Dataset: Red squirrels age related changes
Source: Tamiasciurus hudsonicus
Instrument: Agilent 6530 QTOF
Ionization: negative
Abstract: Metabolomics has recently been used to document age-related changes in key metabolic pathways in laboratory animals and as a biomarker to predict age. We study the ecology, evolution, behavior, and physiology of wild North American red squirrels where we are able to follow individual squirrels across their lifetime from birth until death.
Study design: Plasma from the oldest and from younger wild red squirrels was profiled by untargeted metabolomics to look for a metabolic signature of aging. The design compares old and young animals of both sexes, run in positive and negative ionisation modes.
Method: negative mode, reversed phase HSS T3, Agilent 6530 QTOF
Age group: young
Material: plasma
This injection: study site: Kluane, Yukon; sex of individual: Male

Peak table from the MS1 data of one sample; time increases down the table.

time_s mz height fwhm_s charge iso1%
11 146.940 1.2e3 11 - -
30 164.836 2.8e3 3 - -
30 146.929 2.7e3 2 - -
30 172.830 1.9e3 2 - -
30 168.837 1.3e3 2 - -
31 148.948 5.4e3 2 - -
31 192.929 3.5e3 3 - -
31 170.833 2.8e3 2 - -
31 272.958 2.3e3 2 - -
31 170.866 1.6e3 2 - -
31 242.943 2.1e3 4 - -
31 145.098 1.5e3 3 - -
31 161.042 1.3e3 5 - -
31 260.916 1.2e3 3 - -
32 430.928 5.1e3 2 - -
32 566.904 4.9e3 2 - -
32 498.916 4.8e3 2 - -
32 396.891 3.1e3 2 - -
32 514.893 2.2e3 3 - -
32 532.866 1.9e3 2 - -
32 281.073 1.9e3 4 - -
32 378.919 1.8e3 2 - -
32 328.905 1.8e3 2 - -
32 446.905 1.6e3 3 - -
32 464.881 1.5e3 2 - -
32 199.070 1.4e3 4 - -
32 621.011 4.2e3 2 - -
32 553.023 3.0e3 3 - -
32 702.879 3.0e3 2 - -
32 630.887 2.8e3 2 - -
32 485.035 2.7e3 3 - -
32 417.048 2.6e3 3 - -
32 349.061 2.4e3 3 - -
32 849.854 2.2e3 2 - -
32 494.911 2.0e3 2 - -
32 985.829 1.9e3 2 - -
32 539.006 1.8e3 3 - -
32 582.880 1.7e3 3 - -
32 403.031 1.7e3 3 - -
32 471.020 1.5e3 3 - -
32 650.869 1.4e3 3 - -
32 747.872 1.2e3 2 - -
33 698.869 5.8e3 2 - -
33 688.998 3.7e3 2 - -
33 756.984 2.9e3 2 1 22
33 606.995 2.2e3 3 - -
33 674.980 2.2e3 3 - -
33 951.836 2.0e3 2 - -
33 813.856 1.6e3 2 - -
33 745.868 1.5e3 2 - -
33 917.841 1.4e3 2 - -
33 823.845 1.3e3 2 - -
33 878.940 1.3e3 2 - -
33 915.837 1.2e3 2 - -
33 891.835 1.2e3 2 - -
33 997.328 7.3e3 2 2 86
33 732.860 7.2e3 2 - -
33 929.339 7.1e3 2 2 106
33 759.369 7.0e3 2 2 55
33 963.335 6.7e3 2 - -
33 332.921 6.3e3 3 - -
33 835.344 3.4e3 2 - -
33 903.334 3.2e3 2 - -
33 691.382 3.1e3 2 - -
33 971.840 3.1e3 2 - -
33 971.321 3.0e3 2 - -
33 869.341 2.8e3 2 - -
33 835.861 2.7e3 2 - -
33 767.358 2.3e3 2 - -
33 809.847 2.0e3 2 - -
33 810.839 1.5e3 2 - -
34 753.854 5.6e3 2 - -
34 761.842 3.4e3 2 - -
34 754.351 1.5e3 3 - -
35 412.808 7.4e3 2 - -
35 358.844 5.8e3 2 - -
35 172.941 5.5e3 2 - -
35 484.792 5.1e3 2 - -
35 552.781 4.1e3 2 - -
35 348.814 6.3e3 2 - -
35 162.912 5.4e3 2 - -
37 119.908 5.5e3 2 - -
37 786.588 2.9e3 3 - -
37 612.696 2.8e3 3 - -
37 918.478 1.5e3 3 - -
38 108.864 1.6e3 2 - -
40 250.951 6.5e3 4 - -
40 88.041 4.9e3 2 - -
40 293.059 4.8e3 3 - -
40 129.020 4.0e3 5 - -
40 339.916 3.7e3 2 - -
40 162.075 2.4e3 2 - -
40 75.010 2.4e3 3 - -
40 74.026 1.3e3 3 - -
40 437.043 7.3e3 3 1 15
40 152.988 6.6e3 3 - -
40 356.120 5.8e3 3 - -
40 189.088 5.3e3 2 - -
40 495.001 4.7e3 3 - -
40 493.003 4.5e3 3 - -
40 477.145 3.8e3 3 1 24
40 354.045 2.8e3 4 - -
40 447.067 2.6e3 3 - -
40 164.837 2.6e3 5 - -
40 552.960 2.3e3 3 - -
40 132.064 2.3e3 3 - -
40 117.022 1.9e3 4 - -
40 497.002 1.8e3 3 - -
40 119.948 1.5e3 5 - -
40 570.998 1.4e3 2 - -
41 266.056 7.3e3 3 - -
41 177.041 6.9e3 3 - -
41 344.000 6.6e3 3 - -
41 209.067 6.2e3 3 - -
41 285.083 5.6e3 5 - -
41 132.032 5.3e3 3 - -
41 296.087 5.1e3 3 - -
41 345.998 4.8e3 3 - -
41 115.005 4.8e3 3 - -
41 190.974 4.7e3 4 - -
41 161.010 4.5e3 4 - -
41 226.970 4.0e3 2 - -
41 283.072 3.9e3 3 - -
41 401.959 3.9e3 3 - -
41 403.957 3.6e3 3 - -
41 231.044 3.4e3 3 - -
41 159.077 3.3e3 3 - -
41 245.046 3.2e3 4 - -
41 269.057 3.2e3 3 - -
41 425.082 3.2e3 3 - -
41 597.098 3.2e3 4 - -
41 353.155 3.0e3 2 - -
41 265.059 2.9e3 4 - -
41 237.064 2.9e3 2 - -
41 103.005 2.8e3 4 - -
41 302.056 2.8e3 2 - -
41 332.070 2.7e3 3 - -
41 214.065 2.4e3 2 - -
41 461.915 2.3e3 3 - -
41 169.009 2.3e3 3 - -
41 599.095 2.1e3 3 - -
41 459.915 1.9e3 3 - -
41 550.962 1.8e3 3 - -
41 453.084 1.6e3 2 - -
41 260.070 1.5e3 4 - -
41 244.063 1.5e3 6 - -
41 59.015 1.5e3 3 - -
41 420.126 1.5e3 3 - -
41 369.120 1.4e3 2 - -
41 463.915 1.4e3 3 - -
41 211.063 1.4e3 4 - -
41 114.054 1.3e3 3 - -
41 210.944 1.3e3 4 - -
41 203.097 1.3e3 6 - -
41 365.121 6.4e3 2 - -
41 201.802 5.4e3 7 - -
41 162.977 3.8e3 5 - -
41 259.949 3.7e3 6 - -
41 131.046 3.3e3 5 - -
41 127.036 3.1e3 3 - -
41 486.147 3.1e3 2 - -
41 289.059 2.7e3 4 - -
41 182.065 2.4e3 3 - -
41 125.016 2.3e3 4 - -
41 317.908 2.1e3 3 - -
41 273.069 2.0e3 5 - -
41 212.954 2.0e3 10 - -
41 319.909 1.8e3 4 - -
41 180.009 1.8e3 2 - -
41 236.076 1.6e3 3 - -
41 373.118 1.5e3 2 - -
41 377.866 1.5e3 5 - -
41 197.026 1.5e3 3 - -
41 172.073 1.5e3 3 - -
41 190.028 1.4e3 5 - -
41 655.054 1.4e3 3 - -
41 143.035 1.3e3 6 - -
42 84.010 4.2e3 4 - -
42 340.124 2.5e3 3 - -
42 193.816 2.4e3 8 - -
42 205.069 2.4e3 5 - -
42 300.041 2.2e3 3 - -
42 155.010 1.9e3 3 - -
42 404.126 2.9e3 2 - -
42 286.925 2.1e3 4 - -
42 275.979 1.5e3 4 - -
42 220.935 1.4e3 5 - -
42 316.088 1.4e3 4 - -
43 282.915 7.2e3 3 - -
43 146.965 6.5e3 4 - -
43 188.057 5.6e3 3 - -
43 202.926 5.5e3 4 - -
43 267.073 5.1e3 3 - -
43 116.032 4.8e3 4 - -
43 338.109 3.7e3 4 - -
43 400.828 2.9e3 3 - -
43 260.888 2.9e3 4 - -
43 142.994 2.4e3 3 - -
43 380.100 2.1e3 4 - -
43 122.986 1.7e3 3 - -
43 164.977 1.2e3 5 - -
43 314.073 5.6e3 3 - -
43 284.911 5.1e3 3 - -
43 116.071 4.9e3 10 - -
43 340.874 4.4e3 3 - -
43 342.870 3.9e3 3 - -
43 262.884 3.1e3 4 - -
43 402.114 2.9e3 3 - -
43 982.992 2.6e3 13 1 23
43 232.984 2.6e3 4 - -
43 322.992 2.6e3 3 - -
43 356.983 2.4e3 3 - -
43 335.000 2.4e3 2 - -
43 398.832 2.1e3 3 - -
43 312.033 1.7e3 4 - -
43 320.843 1.7e3 6 - -
43 458.787 1.6e3 3 - -
43 57.036 1.6e3 3 - -
43 318.847 1.4e3 5 - -
43 262.974 1.2e3 3 - -
43 456.790 1.2e3 4 - -
43 460.788 1.2e3 3 - -
44 158.045 7.3e3 4 - -
44 174.040 5.4e3 4 - -
44 204.920 3.2e3 6 - -
44 312.925 2.4e3 3 - -
44 381.004 2.2e3 3 - -
44 288.120 1.4e3 3 - -
44 317.906 1.3e3 6 - -
44 176.993 1.3e3 11 - -
44 343.032 1.3e3 3 - -
44 359.025 3.0e3 3 - -
44 402.987 2.1e3 2 - -
44 301.021 1.4e3 7 - -
44 411.016 1.2e3 3 - -
45 250.974 5.9e3 3 1 11
45 328.918 5.4e3 4 - -
45 330.915 3.9e3 4 - -
45 111.009 3.5e3 3 - -
45 427.012 3.2e3 2 - -
45 386.877 3.0e3 3 - -
45 286.928 2.6e3 6 - -
45 388.873 2.6e3 4 - -
45 306.937 2.5e3 4 - -
45 448.991 1.8e3 3 - -
45 358.038 1.8e3 4 - -
45 146.043 3.4e3 4 - -
45 209.036 2.1e3 5 - -
45 332.945 1.5e3 3 - -
46 233.026 1.8e3 11 - -
46 151.006 2.6e3 5 - -
46 213.000 1.3e3 5 - -
47 226.967 2.5e3 4 - -
47 154.916 2.4e3 9 - -
47 260.021 2.3e3 4 - -
47 262.877 1.4e3 3 - -
47 160.959 1.3e3 4 - -
47 172.025 1.3e3 4 - -
47 284.923 1.2e3 3 - -
48 102.957 2.1e3 4 - -
48 207.836 2.0e3 4 - -
48 234.859 1.4e3 7 - -
48 259.945 1.4e3 6 - -
48 148.042 5.3e3 5 - -
48 154.997 3.3e3 4 - -
48 190.972 2.9e3 3 - -
48 161.046 2.7e3 8 - -
48 289.066 2.3e3 8 1 21
48 205.839 2.1e3 4 - -
48 206.002 1.8e3 5 - -
48 164.948 1.7e3 5 - -
48 174.032 1.3e3 3 - -
49 125.873 1.2e3 6 - -
49 166.018 2.1e3 6 - -
49 197.013 2.1e3 4 - -
49 71.014 1.2e3 5 - -
50 213.888 5.2e3 3 - -
50 115.004 4.4e3 4 - -
50 215.885 2.9e3 3 - -
50 389.102 1.6e3 6 - -
50 263.978 1.5e3 7 - -
50 252.971 1.4e3 5 - -
50 245.029 1.3e3 5 - -
51 260.994 3.5e3 7 - -
51 206.944 2.5e3 4 - -
51 316.955 2.4e3 5 - -
51 172.024 2.0e3 6 - -
51 288.925 1.8e3 13 - -
51 144.136 1.3e3 4 - -
51 256.043 6.6e3 4 - -
51 314.059 2.3e3 4 - -
51 209.027 2.1e3 10 - -
51 331.076 1.8e3 4 - -
51 368.057 1.3e3 4 - -
52 146.044 6.1e3 7 - -
52 115.999 4.8e3 5 - -
52 371.010 3.5e3 5 - -
52 320.990 2.1e3 8 - -
52 305.005 1.6e3 4 - -
52 229.046 1.2e3 4 - -
52 378.079 3.4e3 5 - -
52 381.039 2.4e3 13 - -
52 425.064 2.3e3 7 - -
52 326.986 1.8e3 6 - -
52 99.020 1.4e3 3 - -
53 91.029 5.6e3 5 - -
53 180.059 4.9e3 4 - -
53 221.012 2.5e3 5 - -
53 221.075 2.4e3 5 - -
53 373.009 1.5e3 4 - -
53 193.070 1.5e3 10 - -
53 131.045 5.4e3 6 1 10
53 444.997 3.6e3 11 1 14
54 298.010 3.2e3 6 - -
54 164.835 1.7e3 8 - -
54 305.941 1.3e3 5 - -
54 410.021 1.2e3 5 - -
54 352.062 4.4e3 5 - -
54 187.991 3.9e3 4 - -
54 247.985 3.5e3 4 - -
54 290.875 2.4e3 4 - -
54 300.009 1.3e3 4 - -
55 164.012 6.6e3 4 - -
55 296.042 4.1e3 4 - -
55 166.009 2.4e3 4 - -
55 373.102 2.4e3 4 - -
55 264.073 2.1e3 6 - -
55 257.029 6.8e3 7 - -
55 318.026 2.9e3 4 - -
55 204.969 1.7e3 3 - -
55 286.944 1.4e3 5 - -
55 308.036 1.3e3 3 - -
55 266.077 1.2e3 4 - -
56 116.034 3.9e3 8 - -
56 202.973 3.8e3 5 - -
56 146.081 3.4e3 3 - -
56 173.992 2.0e3 5 - -
56 264.968 2.0e3 6 - -
56 374.117 1.3e3 4 - -
56 137.034 3.3e3 12 - -
56 283.055 1.6e3 4 - -
56 244.064 1.4e3 8 - -
56 411.071 1.2e3 9 - -
57 335.106 2.4e3 3 - -
57 233.029 2.1e3 14 - -
57 190.070 2.2e3 3 - -
57 287.042 1.8e3 5 - -
57 282.047 1.8e3 3 - -
57 402.115 1.7e3 6 - -
58 404.124 5.6e3 3 - -
58 280.043 4.7e3 12 - -
58 171.031 3.9e3 3 - -
58 127.037 2.8e3 8 - -
58 163.060 2.3e3 8 - -
58 424.136 2.2e3 5 - -
58 185.018 1.2e3 4 - -
58 203.026 3.4e3 5 - -
58 238.031 2.4e3 4 - -
58 131.037 2.1e3 5 - -
58 350.042 1.7e3 6 - -
58 360.063 1.3e3 6 - -
58 251.075 1.2e3 14 - -
59 292.081 4.3e3 10 - -
59 205.070 2.8e3 4 - -
59 272.077 2.5e3 3 - -
59 221.015 1.9e3 7 - -
59 174.041 4.5e3 5 - -
59 159.031 3.4e3 6 - -
59 260.054 2.2e3 5 - -
59 232.976 1.6e3 10 - -
59 314.062 1.4e3 5 - -
60 307.034 4.1e3 11 - -
60 231.965 3.3e3 3 - -
60 263.032 3.1e3 6 - -
60 323.007 2.2e3 8 - -
60 357.104 3.9e3 7 - -
60 148.041 3.6e3 8 - -
60 190.051 2.5e3 2 - -
60 232.979 1.9e3 8 - -
60 245.060 1.6e3 7 - -
60 419.053 1.2e3 6 - -
61 136.992 7.0e3 4 - -
61 259.038 2.8e3 3 - -
61 129.022 4.3e3 4 - -
61 230.997 4.1e3 3 - -
61 227.015 3.6e3 4 - -
61 379.090 3.1e3 14 - -
61 171.037 2.8e3 3 - -
61 71.014 2.2e3 4 - -
61 161.050 2.1e3 3 - -
61 359.058 2.0e3 8 - -
61 266.973 1.9e3 4 - -
61 172.028 1.6e3 4 - -
61 286.962 1.3e3 3 - -
61 335.051 1.2e3 4 - -
62 224.980 1.7e3 4 - -
63 325.026 2.9e3 6 - -
63 111.009 2.8e3 3 - -
63 270.961 2.5e3 4 - -
63 405.027 1.6e3 5 - -
